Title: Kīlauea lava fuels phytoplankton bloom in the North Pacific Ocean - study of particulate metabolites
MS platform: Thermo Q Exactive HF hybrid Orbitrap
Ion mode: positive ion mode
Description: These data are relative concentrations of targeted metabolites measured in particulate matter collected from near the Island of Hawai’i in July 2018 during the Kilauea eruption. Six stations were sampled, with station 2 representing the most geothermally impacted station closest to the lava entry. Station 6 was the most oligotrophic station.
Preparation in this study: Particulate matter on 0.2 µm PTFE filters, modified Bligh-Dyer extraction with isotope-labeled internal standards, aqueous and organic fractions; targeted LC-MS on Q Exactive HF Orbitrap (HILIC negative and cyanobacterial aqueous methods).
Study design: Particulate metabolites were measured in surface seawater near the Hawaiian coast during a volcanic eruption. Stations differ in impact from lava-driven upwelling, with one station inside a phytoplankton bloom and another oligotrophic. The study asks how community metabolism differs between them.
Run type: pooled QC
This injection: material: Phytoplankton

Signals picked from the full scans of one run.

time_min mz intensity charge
0.61 112.9871 9.9e5 -
0.61 183.0174 9.5e5 -
0.61 294.4324 8.9e5 -
0.61 218.4516 8.8e5 -
0.61 152.4908 8.6e5 -
0.61 374.9145 8.6e5 -
0.62 163.0188 4.4e7 2
0.62 182.5156 1.6e7 -
0.62 159.4996 1.3e7 2
0.62 236.9848 1.3e7 2
0.62 164.0175 1.2e7 2
0.62 138.9863 9.4e6 -
0.62 140.0028 6.0e6 -
0.62 152.5096 5.7e6 -
0.62 169.9911 5.7e6 -
0.62 147.9916 5.5e6 -
0.62 304.9420 4.9e6 2
0.62 288.9828 4.4e6 1
0.62 111.0395 3.9e6 -
0.62 312.9308 3.3e6 2
0.62 305.9404 3.0e6 2
0.62 317.4666 2.7e6 -
0.62 245.9721 2.5e6 -
0.62 172.0063 2.5e6 -
0.62 136.4837 2.4e6 -
0.62 293.4339 2.3e6 2
0.62 250.4729 2.2e6 -
0.62 177.0163 2.2e6 -
0.62 146.9751 2.1e6 -
0.62 290.9445 2.1e6 2
0.62 313.9473 2.1e6 2
0.62 162.5041 2.0e6 -
0.62 149.0082 1.9e6 -
0.62 302.4525 1.9e6 2
0.62 317.9671 1.9e6 -
0.62 226.4753 1.8e6 2
0.62 285.4452 1.7e6 2
0.62 140.5032 1.6e6 -
0.62 131.4980 1.6e6 -
0.62 337.9299 1.5e6 3
0.62 165.5083 1.4e6 -
0.62 306.9569 1.4e6 2
0.62 446.3912 1.3e6 2
0.62 445.3925 1.2e6 2
0.62 242.9773 1.2e6 -
0.62 324.9319 1.2e6 -
0.62 366.9254 1.2e6 -
0.62 367.4002 1.2e6 -
0.62 313.9290 1.2e6 -
0.62 364.9105 1.1e6 -
0.62 176.5242 1.1e6 -
0.62 365.9270 1.1e6 -
0.62 330.9230 1.1e6 -
0.62 393.4127 1.1e6 -
0.62 368.3986 1.1e6 -
0.62 139.9853 1.1e6 -
0.62 426.8946 1.0e6 -
0.62 155.9803 9.9e5 -
0.62 173.4970 9.9e5 -
0.62 110.0586 9.6e5 -
0.62 301.4228 9.6e5 -
0.62 503.8703 9.5e5 2
0.62 210.4627 9.5e5 -
0.62 438.4024 9.5e5 -
0.62 437.4037 9.4e5 -
0.62 149.4779 9.2e5 -
0.62 150.9962 9.1e5 -
0.62 291.9429 8.9e5 -
0.62 238.9819 8.8e5 -
0.62 303.4509 8.7e5 -
0.62 202.9973 5.4e7 1
0.62 171.0076 1.7e7 -
0.62 244.9736 8.4e6 2
0.62 172.0241 5.7e6 2
0.62 233.4656 3.8e6 -
0.62 242.4842 3.5e6 2
0.62 230.9761 3.1e6 -
0.62 325.4553 3.1e6 2
0.62 183.5143 2.6e6 -
0.62 305.9585 2.6e6 2
0.62 322.9342 2.4e6 -
0.62 385.4238 2.2e6 2
0.62 195.0402 2.1e6 -
0.62 436.9149 2.1e6 -
0.62 257.4981 2.0e6 -
0.62 311.4578 1.9e6 2
0.62 245.9901 1.9e6 -
0.62 173.0229 1.9e6 -
0.62 386.4222 1.8e6 2
0.62 160.4984 1.7e6 -
0.62 318.4649 1.7e6 2
0.62 294.4637 1.7e6 2
0.62 373.9159 1.6e6 2
0.62 168.5049 1.6e6 -
0.62 377.4350 1.5e6 -
0.62 190.5044 1.5e6 -
0.62 265.4868 1.5e6 -
0.62 180.0129 1.5e6 -
0.62 333.4441 1.4e6 -
0.62 338.9119 1.4e6 -
